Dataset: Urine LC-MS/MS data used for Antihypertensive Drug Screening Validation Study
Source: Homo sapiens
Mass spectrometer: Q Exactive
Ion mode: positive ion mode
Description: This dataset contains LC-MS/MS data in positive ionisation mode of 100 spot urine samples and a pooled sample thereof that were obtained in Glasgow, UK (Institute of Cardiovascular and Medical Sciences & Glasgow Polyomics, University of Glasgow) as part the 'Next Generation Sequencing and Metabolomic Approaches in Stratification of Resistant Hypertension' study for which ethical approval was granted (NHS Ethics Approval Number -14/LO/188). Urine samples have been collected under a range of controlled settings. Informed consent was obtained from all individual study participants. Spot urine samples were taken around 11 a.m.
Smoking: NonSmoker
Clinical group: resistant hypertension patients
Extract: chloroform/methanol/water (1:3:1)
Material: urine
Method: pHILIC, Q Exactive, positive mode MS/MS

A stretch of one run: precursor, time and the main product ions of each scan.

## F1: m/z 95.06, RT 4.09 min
53.9977   999
54.0343   790
95.0601   115

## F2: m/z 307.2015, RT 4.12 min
55.0548   165
74.0964   70
83.0858   71
105.0702   78
107.0729   137
108.0804   117
119.0855   59
122.0970   994
126.0917   46
136.1116   45
164.1071   90
182.1176   999
247.1818   184
307.1999   110

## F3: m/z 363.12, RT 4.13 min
99.0241   62
108.0208   180
124.0160   146
127.0191   224
129.1015   262
143.0310   52
154.0264   284
155.0143   121
170.0213   125
171.0245   56
219.0257   999
235.0214   142
327.0934   167
345.1018   245

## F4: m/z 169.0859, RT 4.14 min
69.0335   333
79.0538   106
81.0697   189
85.0648   133
99.0802   123
109.0644   527
111.0441   999
123.0806   406
127.0749   585
151.0751   147
169.0850   675

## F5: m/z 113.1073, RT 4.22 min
53.0389   64
55.0543   53
58.0655   138
70.0650   999
72.0805   91
81.0571   34
95.0601   174
96.0809   576
113.1068   356

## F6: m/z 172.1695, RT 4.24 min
53.0026   11
57.0702   90
60.0445   212
62.9293   16
67.0544   31
74.0964   26
91.0543   11
109.1012   11
112.0746   10
116.1067   210
130.1586   143
137.0959   17
154.1230   29
172.1693   999

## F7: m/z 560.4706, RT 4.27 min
271.1667   100
307.1989   248
325.1045   181
347.1239   643
348.1255   133
349.1390   167
387.1777   176
432.2314   123
515.4119   923
516.4119   320
517.4152   83
532.4372   815
533.4406   314
560.4732   999

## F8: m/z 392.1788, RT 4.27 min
99.0243   93
108.0209   153
112.0760   38
127.0194   213
143.0309   81
154.0268   290
155.0143   109
171.0244   105
190.0736   44
199.0189   53
219.0259   838
329.1113   999
347.1183   397

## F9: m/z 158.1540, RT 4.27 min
53.0023   33
57.0702   273
59.0493   102
70.0649   16
72.0810   19
80.9299   15
102.0655   16
102.0911   451
158.1531   999

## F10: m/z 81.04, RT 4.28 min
53.9978   353
54.0343   999

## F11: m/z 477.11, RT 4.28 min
177.0221   192
193.0892   68
205.0767   54
239.0362   79
255.0689   999
283.0645   340
301.0726   445

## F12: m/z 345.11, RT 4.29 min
56.0497   33
65.0387   30
82.0046   31
91.0543   91
99.0241   90
108.0208   184
127.0194   235
143.0310   83
154.0267   306
155.0141   121
171.0239   112
182.0480   80
219.0257   999
327.0927   256

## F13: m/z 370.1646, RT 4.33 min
68.9972   50
81.0337   52
103.0546   42
129.0697   35
137.0227   226
147.0805   118
163.0755   33
171.0818   41
179.0337   999
199.0755   39
207.0289   79
239.0713   37
267.0632   356
325.1046   272

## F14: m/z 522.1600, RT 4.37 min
177.0218   174
193.0891   71
205.0770   40
239.0361   82
255.0686   999
283.0639   213
301.0722   637

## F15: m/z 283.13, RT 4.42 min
56.0498   34
79.0545   68
81.0696   60
83.0600   35
84.0445   409
94.0416   66
109.0645   999
129.0655   99
130.0502   379
137.0594   341
147.0769   30
154.0868   106
178.0858   38
220.0968   34

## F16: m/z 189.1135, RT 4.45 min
55.0179   34
64.9269   42
66.0341   498
84.0802   52
101.0598   72
107.0604   999
148.0871   407
171.1199   43
189.1127   839

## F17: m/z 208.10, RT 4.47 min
65.0387   59
76.0395   31
90.0548   285
91.0544   999
105.0702   182
134.0596   34
190.0861   82

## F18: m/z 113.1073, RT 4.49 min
53.0389   31
56.0498   31
58.0654   104
70.0651   999
72.0807   99
81.0579   39
95.0603   183
96.0810   553
113.1070   366

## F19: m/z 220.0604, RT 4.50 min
62.9290   122
89.0382   227
91.0545   345
116.0500   171
117.0569   136
118.0655   493
146.0604   450
174.0554   446
187.8833   355
192.0651   705
196.8821   149
202.0850   95
210.8999   74
220.0597   999

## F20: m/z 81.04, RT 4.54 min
53.9978   439
54.0343   999

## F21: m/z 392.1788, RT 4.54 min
65.0387   54
99.0241   81
108.0208   143
127.0195   226
154.0266   313
155.0138   99
171.0245   98
219.0258   873
329.1109   999
347.1182   328

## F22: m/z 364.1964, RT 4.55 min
53.0390   80
67.0545   133
79.0545   114
81.0696   131
85.0285   183
91.0543   337
93.0700   688
95.0125   172
95.0855   367
105.0702   120
107.0856   999
135.1169   920
141.0177   266
153.1277   720

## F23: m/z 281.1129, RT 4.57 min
51.0233   56
53.0391   382
68.0498   363
79.0540   231
81.0338   51
84.0446   698
95.0489   110
105.0451   58
107.0490   625
114.0554   168
130.0503   63
142.0498   88
152.0712   100
170.0444   999

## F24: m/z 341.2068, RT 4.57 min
55.0544   86
56.0499   349
69.0699   34
72.0806   152
74.0234   111
79.0538   30
81.0698   76
98.0962   845
116.1069   51
124.1118   275
144.1015   721
170.1181   999
295.1993   176
341.2081   276

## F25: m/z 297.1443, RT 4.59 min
82.0653   221
84.0810   744
94.0648   186
122.0599   199
134.0963   999
146.0970   236
148.1122   254
150.0913   367
175.1227   313
192.1027   643
237.1227   207
239.1375   258
255.1341   389
279.1353   186

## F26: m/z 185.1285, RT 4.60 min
69.0334   56
70.0649   128
98.0601   545
100.0754   54
125.1076   170
126.0915   999
143.1185   89
185.1291   195

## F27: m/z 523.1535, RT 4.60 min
99.0243   102
108.0209   199
112.0760   56
127.0194   290
143.0311   105
154.0251   372
155.0144   142
171.0246   122
190.0734   55
199.0196   52
219.0259   956
329.1113   999
347.1184   468
505.1469   77

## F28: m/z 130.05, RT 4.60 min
53.0389   55
56.0499   77
84.0445   999
103.0546   175

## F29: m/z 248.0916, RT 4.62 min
56.0499   103
65.0389   53
69.0699   48
84.0445   999
91.0543   793
92.0572   42
102.0547   131
130.0501   912
135.1170   32
137.0792   38
153.1278   64
231.1429   72

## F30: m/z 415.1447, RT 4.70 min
79.0180   134
79.0539   87
81.0697   180
84.0811   69
98.0963   267
107.0133   212
153.0186   155
209.0217   183
232.0963   141
236.0289   154
237.0159   89
301.0278   343
398.1212   755
415.1410   999

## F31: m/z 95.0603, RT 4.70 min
53.9978   999
54.0344   572
95.0602   196

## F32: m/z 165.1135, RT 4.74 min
66.0340   395
83.0607   113
107.0603   999
124.0866   581
148.0868   629
165.1131   268

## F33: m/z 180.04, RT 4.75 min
56.9652   999
97.9912   149
105.0335   72
114.0912   30
116.0022   140
134.0125   59

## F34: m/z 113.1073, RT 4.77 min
56.0498   31
58.0656   88
70.0651   999
72.0804   87
79.0538   32
81.0571   49
95.0602   159
96.0809   500
113.1069   349

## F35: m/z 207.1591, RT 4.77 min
55.0543   156
57.0701   294
59.0494   43
79.0538   141
83.0607   87
83.0851   42
89.0596   999
101.0964   141
124.0435   88
124.0880   75
133.0859   70
143.0521   43
151.0959   54
165.1131   147

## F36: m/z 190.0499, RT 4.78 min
89.0389   196
110.0597   32
116.0500   271
134.0596   38
149.0230   39
162.0550   999
190.0512   479

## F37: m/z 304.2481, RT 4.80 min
53.0027   60
55.0547   154
69.0700   757
83.0858   31
85.0285   313
111.1164   999
145.0493   31
199.1687   93

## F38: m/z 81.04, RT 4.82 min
53.9978   360
54.0343   999

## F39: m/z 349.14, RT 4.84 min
96.0809   999
99.0241   55
108.0208   191
112.0994   70
127.0193   222
154.0268   294
171.0266   73
199.0195   52
219.0252   546
262.0720   61
308.1514   48
331.1251   385
332.1104   139
349.1381   312

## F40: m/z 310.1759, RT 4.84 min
56.0499   39
83.0600   66
84.0445   665
85.0285   32
91.0544   442
129.0654   128
130.0502   999
136.0755   103
147.0767   91
247.1074   46
248.0905   66
265.1201   118

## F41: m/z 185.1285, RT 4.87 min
69.0336   55
70.0650   127
98.0602   509
100.0755   50
125.1077   162
126.0916   999
143.1185   91
149.0424   40
167.0536   44
185.1291   207

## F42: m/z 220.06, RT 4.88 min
56.0499   394
62.9294   234
73.0105   32
81.0571   40
84.0445   614
88.0392   967
91.0543   39
112.0398   62
130.0500   999
160.0430   33
187.8826   560
196.8844   245
210.8999   46
220.0627   106

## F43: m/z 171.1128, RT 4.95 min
56.0498   43
57.0576   109
72.0446   122
84.0446   486
84.0813   73
89.0707   69
108.0803   90
112.0758   46
125.1078   999
126.0917   40
130.0502   265
130.0868   84
154.0867   56
171.1136   828

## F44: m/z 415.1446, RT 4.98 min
79.0179   143
79.0539   111
81.0698   210
98.0962   288
107.0132   232
153.0184   170
209.0214   202
232.0962   179
236.0289   157
237.0158   104
253.0294   63
301.0276   413
398.1210   722
415.1407   999

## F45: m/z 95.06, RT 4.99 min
53.9978   999
54.0343   643
68.0496   33
95.0602   197

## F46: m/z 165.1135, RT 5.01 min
66.0340   361
83.0607   85
101.0251   39
101.0791   61
107.0602   999
124.0866   626
148.0867   691
165.1127   293

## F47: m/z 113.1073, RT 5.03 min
53.0389   64
56.0498   56
58.0656   136
70.0650   999
72.0810   70
79.0545   32
81.0572   63
95.0609   105
96.0809   524
113.1068   341

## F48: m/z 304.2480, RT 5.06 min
53.0024   62
55.0543   120
69.0701   794
83.0851   36
85.0286   101
111.1165   999
199.1687   148

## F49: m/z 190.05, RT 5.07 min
89.0388   170
116.0495   201
162.0549   999
190.0510   466

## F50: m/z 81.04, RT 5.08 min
53.9977   314
54.0343   999

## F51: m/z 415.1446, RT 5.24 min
79.0179   153
79.0545   104
81.0697   162
98.0961   250
107.0131   239
127.0191   59
153.0182   176
209.0212   154
232.0963   114
236.0292   133
237.0157   93
301.0275   367
398.1208   766
415.1486   999

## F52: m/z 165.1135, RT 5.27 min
66.0340   330
83.0602   93
101.0791   77
107.0603   999
124.0866   576
148.0867   570
165.1129   317

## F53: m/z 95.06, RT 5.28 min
53.9978   999
54.0343   644
95.0602   206

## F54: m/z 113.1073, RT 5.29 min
56.0498   33
58.0655   100
70.0649   999
72.0805   82
79.0545   54
81.0572   33
95.0598   118
96.0808   585
113.1067   337

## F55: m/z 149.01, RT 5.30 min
62.9294   464
73.0650   53
121.9668   55
125.9977   999
149.0126   196

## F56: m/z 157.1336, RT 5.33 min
56.9651   31
58.0655   56
70.0650   525
72.0804   113
88.0761   35
96.0808   213
97.0757   37
111.0920   95
113.1068   999
114.0911   131
157.1337   118

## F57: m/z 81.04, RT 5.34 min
53.9978   423
54.0343   999

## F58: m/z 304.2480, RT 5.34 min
53.0027   53
55.0547   142
69.0700   753
83.0858   36
85.0285   225
111.1163   999
199.1687   135

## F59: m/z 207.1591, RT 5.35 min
55.0543   146
57.0702   339
66.0340   54
79.0538   69
83.0600   71
89.0597   999
91.0239   44
101.0965   168
107.0699   71
124.0868   249
133.0859   166
143.0522   54
151.0960   162
165.1131   190

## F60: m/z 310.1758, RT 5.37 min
56.0499   42
83.0601   63
84.0445   680
91.0544   469
101.0714   33
129.0655   119
130.0502   999
136.0754   145
147.0768   112
247.1077   46
248.0907   67
265.1162   125

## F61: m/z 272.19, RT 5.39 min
55.0547   36
70.0649   43
74.0970   30
83.0858   47
85.0285   999
131.8424   38
134.9875   33
184.1086   70
213.1133   202

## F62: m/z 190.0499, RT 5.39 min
89.0389   187
116.0497   310
134.0611   32
162.0549   999
190.0510   474

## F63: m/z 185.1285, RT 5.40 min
69.0336   59
70.0650   158
98.0602   543
100.0754   58
125.1076   186
126.0916   999
143.1184   98
185.1290   209

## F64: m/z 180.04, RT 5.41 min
56.9651   999
97.9912   140
105.0334   125
116.0022   139

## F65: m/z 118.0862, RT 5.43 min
58.0656   999
72.0445   30
76.0760   545
100.0753   506
118.0860   170

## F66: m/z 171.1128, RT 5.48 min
55.0543   55
57.0576   83
72.0447   100
84.0446   190
84.0811   116
89.0708   43
108.0806   100
125.1079   999
126.0917   43
130.0505   108
130.0870   68
171.1136   749

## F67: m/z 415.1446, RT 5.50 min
79.0179   148
79.0540   109
81.0698   215
98.0962   289
107.0132   228
153.0184   175
209.0212   163
232.0963   160
236.0293   160
237.0160   98
253.0292   77
301.0276   392
398.1212   712
415.1408   999

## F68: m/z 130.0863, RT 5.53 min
56.0498   36
57.0700   35
58.0651   121
67.0544   36
69.0699   31
73.0283   87
84.0445   179
84.0810   444
85.0286   121
94.0649   42
112.0757   999
130.0867   578

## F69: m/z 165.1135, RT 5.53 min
66.0340   325
83.0600   81
107.0604   999
124.0866   520
148.0868   617
165.1129   320

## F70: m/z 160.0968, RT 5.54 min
55.0543   50
56.0498   44
69.0334   279
70.0650   313
72.0810   80
86.0604   360
96.0809   164
98.0601   958
98.0961   164
100.0754   313
114.0911   45
124.0762   57
142.0865   999
160.0968   446

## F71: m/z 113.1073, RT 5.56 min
53.0389   49
58.0656   125
70.0650   999
72.0810   66
81.0572   59
95.0600   113
96.0639   76
96.0809   599
113.1069   346

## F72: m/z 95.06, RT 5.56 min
53.9978   999
54.0343   666
68.0497   40
95.0601   285

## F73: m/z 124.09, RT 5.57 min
83.0607   97
96.0443   115
101.0261   55
104.9468   69
106.0340   77
109.0526   80
124.0868   999

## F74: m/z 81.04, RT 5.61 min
53.9978   339
54.0343   999

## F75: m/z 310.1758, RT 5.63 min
56.0499   43
83.0601   65
84.0446   614
91.0545   413
101.0707   32
129.0655   132
130.0503   999
136.0755   131
147.0767   101
247.1071   43
248.0902   81
265.1161   119

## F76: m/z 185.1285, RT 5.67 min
69.0336   65
70.0649   149
72.0810   46
97.0757   34
98.0601   559
100.0756   63
125.1075   175
126.0915   999
141.1385   56
143.1182   104
185.1291   241

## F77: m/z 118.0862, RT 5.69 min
55.0543   35
57.9850   32
58.0656   999
59.0730   59
72.0445   48
76.0755   388
100.0261   37
100.0756   351
118.0860   239

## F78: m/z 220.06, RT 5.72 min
56.0499   456
60.0448   35
62.9293   184
74.0058   35
81.0572   37
84.0446   611
88.0394   999
91.0544   56
112.0398   47
130.0503   904
178.0543   53
187.8828   402
196.8821   249
220.0597   42

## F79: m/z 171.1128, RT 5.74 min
55.0543   72
56.0498   45
57.0576   110
72.0446   118
84.0446   414
84.0805   137
89.0708   62
108.0809   87
125.1078   999
130.0503   260
130.0854   59
171.1136   804

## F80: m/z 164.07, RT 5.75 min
58.0652   270
91.0544   58
100.0243   145
100.0755   999
118.0349   89
119.0486   53
121.0281   33
122.0601   57
136.0755   52
146.0598   107
149.0472   74
164.0714   455

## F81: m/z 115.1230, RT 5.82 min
55.0544   344
57.0574   71
72.0805   999
74.0965   243
98.0961   35
115.1233   62

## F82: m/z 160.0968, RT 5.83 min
56.0498   43
59.0494   37
69.0336   256
70.0655   320
72.0810   69
86.0596   233
96.0809   68
98.0601   963
98.0970   171
100.0754   332
101.0598   60
124.0762   179
142.0864   999
160.0961   423

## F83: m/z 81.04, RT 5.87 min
53.9977   396
54.0343   999

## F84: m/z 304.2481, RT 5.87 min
53.0027   57
55.0547   116
69.0700   754
111.1163   999
199.1684   140

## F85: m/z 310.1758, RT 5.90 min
56.0499   36
83.0601   76
84.0445   718
91.0544   473
101.0704   30
129.0655   134
130.0502   999
136.0755   118
147.0769   114
247.1087   53
248.0905   75
265.1163   128

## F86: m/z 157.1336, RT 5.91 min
58.0655   54
70.0651   426
72.0810   96
88.0753   54
96.0809   293
97.0757   33
113.1070   999
114.0912   167
115.0870   34
125.0719   38
157.1337   104

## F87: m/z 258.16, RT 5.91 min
57.0451   35
70.0655   44
74.0964   45
84.0554   149
85.0286   36
90.8840   33
157.8423   33
168.0598   33
170.0796   869
185.1025   999
213.0981   482

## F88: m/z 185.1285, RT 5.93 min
69.0335   61
70.0651   182
72.0810   127
97.0757   108
98.0601   566
100.0754   39
114.0911   41
125.1077   214
126.0915   999
141.1387   64
143.1187   74
185.1289   340

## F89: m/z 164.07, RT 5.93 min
58.0656   290
100.0242   88
100.0755   999
118.0349   73
122.0601   56
146.0603   83
149.0471   89
164.0714   435

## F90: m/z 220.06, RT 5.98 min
56.0499   492
62.9293   139
81.0578   65
84.0445   718
88.0394   999
130.0503   947
187.8827   592
196.8826   310
210.8999   71

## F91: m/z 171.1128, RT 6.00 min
55.0547   65
57.0576   113
72.0445   149
84.0444   186
84.0810   90
89.0707   71
100.1115   30
125.1076   999
130.0499   112
130.0854   62
171.1132   719
